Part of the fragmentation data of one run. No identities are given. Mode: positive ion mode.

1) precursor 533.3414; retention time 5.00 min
|m/e|Int.|
|-----|-----|
|126.0256|1000|
|480.2914|827|
|462.2801|461|
|337.2617|185|
|159.1214|173|
|161.1371|141|
|147.1212|129|
|105.0730|126|
|81.0722|109|
|355.2732|101|
|119.0889|100|
|319.2507|98|
|199.1538|94|
|498.3020|91|
|133.1051|91|
|93.0726|90|
|95.0882|89|
|145.1056|89|
|107.0886|86|
|208.0700|82|
|108.0146|81|
|131.0895|73|

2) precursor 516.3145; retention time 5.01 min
|m/e|Int.|
|-----|-----|
|126.0256|1000|
|462.2801|462|
|480.2914|436|
|337.2620|248|
|159.1214|173|
|105.0730|130|
|161.1372|124|
|355.2729|120|
|119.0889|107|
|81.0722|102|
|133.1051|100|
|147.1210|99|
|93.0726|99|
|95.0883|91|
|319.2512|90|
|145.1055|85|
|107.0886|83|
|199.1540|81|
|108.0144|76|
|185.1374|73|
|173.1373|73|
|121.1046|66|

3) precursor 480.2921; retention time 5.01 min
|m/e|Int.|
|-----|-----|
|126.0256|1000|
|462.2805|324|
|480.2912|274|
|337.2620|259|
|159.1215|167|
|355.2733|134|
|105.0729|124|
|119.0890|123|
|147.1210|114|
|161.1371|110|
|93.0726|107|
|319.2519|105|
|145.1055|94|
|81.0722|93|
|107.0888|89|
|108.0146|89|
|95.0883|88|
|157.1060|78|
|133.1051|78|
|131.0893|75|
|121.1048|70|
|173.1378|70|

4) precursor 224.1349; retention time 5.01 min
|m/e|Int.|
|-----|-----|
|224.1345|1000|
|93.0726|615|
|165.0594|329|
|79.0565|242|
|121.0683|214|
|91.0569|188|
|58.0670|135|
|60.0828|99|
|119.0526|67|
|95.0519|57|
|113.9670|40|
|105.0476|27|
|103.0572|23|
|97.9716|21|

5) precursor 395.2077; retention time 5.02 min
|m/e|Int.|
|-----|-----|
|271.1279|1000|
|395.2076|960|
|272.1357|726|
|226.1290|356|
|212.1129|296|
|124.0790|261|
|198.0962|209|
|120.0843|203|
|270.1202|85|
|254.1249|69|
|121.0920|65|
|107.0518|54|
|197.0893|54|
|120.0917|47|
|96.0836|45|
|255.0947|42|
|308.6809|40|
|79.0566|40|
|196.1187|36|
|94.0675|34|
|280.9319|31|

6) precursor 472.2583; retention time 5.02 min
|m/e|Int.|
|-----|-----|
|180.1072|1000|
|347.1698|286|
|303.1789|190|
|124.0794|91|
|472.2577|77|
|138.0957|70|
|168.0707|60|
|108.0476|60|
|120.0842|43|

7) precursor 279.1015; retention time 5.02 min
|m/e|Int.|
|-----|-----|
|279.1011|1000|
|149.0277|533|
|219.0632|376|
|201.0521|315|
|173.0569|50|
|124.0905|39|
|121.0321|34|
|204.0490|28|
|97.0675|24|
|108.0473|23|
|193.2211|22|
|212.2580|22|

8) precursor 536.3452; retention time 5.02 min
|m/e|Int.|
|-----|-----|
|128.0215|1000|
|126.0256|700|
|482.2928|609|
|483.2937|544|
|464.2823|327|
|465.2817|319|
|159.1217|159|
|147.1214|152|
|105.0732|146|
|95.0885|141|
|107.0887|137|
|128.0301|137|
|81.0722|130|
|161.1371|123|
|93.0726|111|
|338.2656|108|
|337.2621|108|
|119.0890|105|
|67.0563|105|
|131.0894|101|
|133.1051|96|
|160.1250|82|

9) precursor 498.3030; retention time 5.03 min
|m/e|Int.|
|-----|-----|
|126.0256|1000|
|480.2916|418|
|462.2797|184|
|337.2619|130|
|159.1215|128|
|355.2728|105|
|105.0731|91|
|108.0145|75|
|319.2510|71|
|145.1051|65|
|161.1372|65|
|147.1212|64|
|81.0723|64|
|119.0889|63|
|95.0883|61|
|70.0672|60|
|133.1051|55|
|131.0896|52|
|107.0886|51|
|93.0726|51|
|199.1534|50|
|157.1056|48|

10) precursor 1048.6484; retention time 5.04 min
|m/e|Int.|
|-----|-----|
|126.0256|1000|
|480.2909|844|
|462.2782|255|
|498.3051|197|
|159.1211|151|
|161.1373|122|
|337.2632|121|
|147.1211|91|
|145.1058|90|
|93.0725|81|
|108.0145|80|
|81.0722|75|
|95.0882|71|
|199.1540|68|
|143.0903|66|
|213.1699|65|
|91.0567|56|
|133.1051|55|
|355.2738|55|
|119.0887|54|
|105.0728|54|
|173.1374|53|

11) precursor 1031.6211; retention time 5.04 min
|m/e|Int.|
|-----|-----|
|126.0256|1000|
|480.2914|911|
|462.2802|362|
|337.2622|150|
|159.1215|147|
|498.3030|108|
|161.1371|98|
|147.1209|86|
|105.0730|74|
|145.1054|74|
|319.2505|71|
|133.1051|70|
|95.0883|70|
|81.0722|69|
|119.0891|68|
|355.2734|67|
|108.0145|63|
|107.0886|62|
|93.0727|62|
|199.1538|61|
|67.0564|51|
|185.1378|49|

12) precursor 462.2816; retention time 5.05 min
|m/e|Int.|
|-----|-----|
|462.2810|1000|
|126.0256|839|
|337.2623|362|
|119.0889|247|
|159.1217|246|
|161.1373|228|
|319.2513|198|
|105.0728|197|
|199.1537|187|
|91.0567|179|
|107.0888|172|
|208.0704|169|
|97.0675|167|
|145.1053|160|
|93.0727|145|
|185.1380|142|
|147.1215|139|
|175.1527|136|
|81.0723|135|
|55.0561|122|
|95.0882|122|
|157.1057|119|

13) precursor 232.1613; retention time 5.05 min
|m/e|Int.|
|-----|-----|
|97.0676|1000|
|99.0468|348|
|95.0883|160|
|123.0835|137|
|101.0627|111|
|137.1001|110|
|69.0718|97|
|79.0564|94|
|59.0510|93|
|109.1042|84|
|57.0354|84|
|55.0561|78|
|215.1347|70|
|157.0907|53|
|115.0788|50|
|174.1330|38|
|61.8845|32|

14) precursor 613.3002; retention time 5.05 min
|m/e|Int.|
|-----|-----|
|462.2802|1000|
|126.0256|667|
|480.2910|571|
|498.3024|462|
|337.2619|373|
|209.1383|231|
|319.2509|220|
|227.1496|163|
|516.3124|163|
|208.0697|139|
|199.1541|116|
|157.1058|111|
|119.0890|110|
|159.1213|109|
|145.1052|106|
|213.1698|104|
|185.1377|100|
|105.0729|97|
|107.0886|91|
|227.1852|91|
|81.0722|90|
|95.0882|79|

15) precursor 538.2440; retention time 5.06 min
|m/e|Int.|
|-----|-----|
|105.0365|1000|
|267.0938|688|
|85.0309|663|
|71.0512|544|
|129.0583|240|
|97.0313|187|
|148.0081|168|
|147.0692|99|
|249.0827|93|
|145.0538|92|
|123.0476|86|
|127.0425|82|
|111.0473|81|
|57.0354|76|
|83.0515|64|
|91.0568|61|
|69.0356|48|
|502.2728|44|
|164.0965|43|
|520.2830|41|
|81.0360|39|
|99.0469|38|

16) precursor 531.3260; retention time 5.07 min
|m/e|Int.|
|-----|-----|
|478.2757|1000|
|126.0256|662|
|496.2863|411|
|95.0883|350|
|460.2612|290|
|335.2466|286|
|307.2505|186|
|105.0730|185|
|131.0891|171|
|157.1056|167|
|353.2563|161|
|514.2953|158|
|93.0726|155|
|81.0721|155|
|253.2023|147|
|159.1210|144|
|107.0885|143|
|197.1379|141|
|121.1047|135|
|147.1210|135|
|325.2616|129|
|211.1544|128|

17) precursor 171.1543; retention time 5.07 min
|m/e|Int.|
|-----|-----|
|72.0465|1000|
|171.1540|987|
|89.0735|914|
|83.0879|366|
|55.0561|196|
|148.9817|136|
|111.0838|134|
|125.0997|126|
|89.9424|108|
|130.9701|74|
|100.1149|53|
|153.0957|52|
|125.9647|48|
|93.0729|46|
|69.0721|42|

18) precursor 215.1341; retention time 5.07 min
|m/e|Int.|
|-----|-----|
|97.0676|1000|
|99.0471|242|
|95.0883|176|
|57.0353|162|
|123.0840|143|
|67.0563|122|
|79.0564|101|
|101.0626|97|
|55.0560|95|
|59.0511|95|
|69.0718|91|
|74.0985|78|
|109.1042|74|
|115.0790|56|
|73.0668|54|
|55.0199|51|
|151.1151|44|

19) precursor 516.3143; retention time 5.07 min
|m/e|Int.|
|-----|-----|
|126.0256|1000|
|480.2914|325|
|462.2800|299|
|337.2617|196|
|159.1214|159|
|355.2733|104|
|105.0729|98|
|147.1210|96|
|119.0890|94|
|81.0721|86|
|133.1052|85|
|161.1371|82|
|107.0885|78|
|145.1053|78|
|95.0882|77|
|93.0726|73|
|319.2507|72|
|108.0145|63|
|199.1544|61|
|67.0563|59|
|157.1054|57|
|131.0894|57|

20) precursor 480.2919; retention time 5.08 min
|m/e|Int.|
|-----|-----|
|126.0256|1000|
|462.2800|272|
|337.2617|171|
|480.2909|168|
|159.1213|128|
|161.1371|109|
|105.0729|101|
|147.1210|99|
|355.2736|86|
|119.0890|86|
|81.0723|85|
|145.1055|84|
|133.1049|82|
|93.0725|81|
|95.0883|76|
|319.2514|75|
|107.0888|71|
|108.0145|71|
|85.0673|60|
|157.1057|58|
|199.1538|57|
|131.0894|55|

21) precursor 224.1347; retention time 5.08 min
|m/e|Int.|
|-----|-----|
|224.1344|1000|
|93.0725|653|
|165.0594|355|
|79.0564|203|
|121.0684|195|
|58.0670|164|
|91.0567|143|
|60.0828|73|
|119.0525|51|
|95.0519|43|
|113.9671|37|
|77.0406|28|
|159.9733|26|
|141.9626|25|
|200.9778|24|
|91.0514|23|
|105.0478|23|

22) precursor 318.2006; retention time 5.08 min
|m/e|Int.|
|-----|-----|
|99.0469|1000|
|97.0676|573|
|157.0905|564|
|115.0787|262|
|318.1983|190|
|101.0626|162|
|95.0883|155|
|109.0681|116|
|57.0354|101|
|69.0719|96|
|59.0510|88|
|55.0561|86|
|123.0840|85|
|86.0991|76|
|73.0668|61|
|188.0756|57|
|67.0563|48|
|81.0723|48|
|137.0998|47|
|79.0563|46|
|169.0901|42|
|301.1742|41|

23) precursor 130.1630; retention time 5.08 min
|m/e|Int.|
|-----|-----|
|130.1628|1000|
|88.1146|500|
|87.0065|177|
|74.0257|103|
|74.0985|90|
|57.0717|74|
|84.0831|33|
|113.9667|25|
|84.0470|22|
|71.9314|21|
|85.0670|21|
|78.0008|19|
|123.8973|18|

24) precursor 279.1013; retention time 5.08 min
|m/e|Int.|
|-----|-----|
|279.1012|1000|
|149.0275|484|
|219.0632|362|
|201.0522|326|
|124.0908|52|
|173.0560|48|
|57.0717|37|
|204.0499|31|
|92.0520|30|
|260.0294|25|
|147.0484|24|
|155.9450|23|
|148.0518|23|
|79.0567|21|
|179.0252|21|
|121.0313|21|
|108.0476|19|
|123.0473|18|
|91.0566|18|
|81.0719|18|
|67.0560|15|

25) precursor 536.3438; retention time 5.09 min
|m/e|Int.|
|-----|-----|
|128.0215|1000|
|482.2930|737|
|126.0255|639|
|483.2942|607|
|465.2818|352|
|464.2838|307|
|119.0888|182|
|105.0728|169|
|95.0881|166|
|159.1211|166|
|81.0721|152|
|107.0884|143|
|131.0893|128|
|160.1248|127|
|127.0292|124|
|121.1047|121|
|133.1050|119|
|85.0671|115|
|338.2654|109|
|93.0725|108|
|145.1052|105|
|109.1044|100|

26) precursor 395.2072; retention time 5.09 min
|m/e|Int.|
|-----|-----|
|271.1278|1000|
|395.2069|958|
|272.1357|665|
|226.1289|366|
|212.1133|323|
|124.0793|264|
|198.0971|203|
|120.0839|135|
|254.1243|95|
|121.0923|87|
|107.0524|66|
|96.0836|52|
|81.0718|52|
|236.1149|50|
|194.8463|41|
|71.0514|40|
|111.0110|36|

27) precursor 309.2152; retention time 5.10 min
|m/e|Int.|
|-----|-----|
|123.1204|1000|
|236.1711|725|
|81.0721|665|
|291.2039|437|
|123.0839|248|
|67.0562|227|
|79.0565|224|
|95.0885|202|
|170.1222|188|
|107.0887|178|
|84.0831|163|
|109.0679|163|
|59.0510|162|
|273.1927|159|
|147.0479|159|
|57.0354|148|
|93.0726|146|
|109.1042|141|
|131.0892|125|
|208.1764|115|
|145.1059|113|
|97.0674|111|

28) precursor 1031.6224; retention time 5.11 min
|m/e|Int.|
|-----|-----|
|126.0257|1000|
|480.2911|843|
|462.2810|359|
|337.2607|192|
|159.1215|150|
|119.0893|113|
|498.3027|107|
|108.0146|106|
|145.1053|90|
|147.1208|89|
|105.0732|81|
|107.0885|80|
|95.0884|76|
|199.1545|70|
|355.2745|70|
|185.1380|68|
|121.1049|60|
|319.2516|60|
|157.1053|60|
|173.1380|57|
|213.1689|56|
|67.0563|53|

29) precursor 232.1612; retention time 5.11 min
|m/e|Int.|
|-----|-----|
|97.0676|1000|
|99.0469|306|
|95.0883|232|
|101.0627|149|
|123.0839|122|
|137.1001|111|
|109.1042|87|
|55.0561|68|
|59.0510|65|
|157.0908|54|
|215.1338|50|
|174.1333|50|
|69.0719|50|
|57.0354|48|
|179.1113|47|
|67.0565|45|
|187.0339|41|
|63.9938|36|

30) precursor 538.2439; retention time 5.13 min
|m/e|Int.|
|-----|-----|
|105.0366|1000|
|85.0308|687|
|267.0931|656|
|71.0513|613|
|97.0312|506|
|145.0535|462|
|148.0080|309|
|123.0472|233|
|91.0567|225|
|127.0427|165|
|129.0580|135|
|69.0355|123|
|502.2734|111|
|111.0473|76|
|147.0694|70|
|57.0355|64|
|53.0402|58|
|355.8759|54|
|83.0516|54|
|133.1471|53|
|93.0725|53|
|227.1535|50|

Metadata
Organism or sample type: Mus musculus
Mass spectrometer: Q Exactive
Project: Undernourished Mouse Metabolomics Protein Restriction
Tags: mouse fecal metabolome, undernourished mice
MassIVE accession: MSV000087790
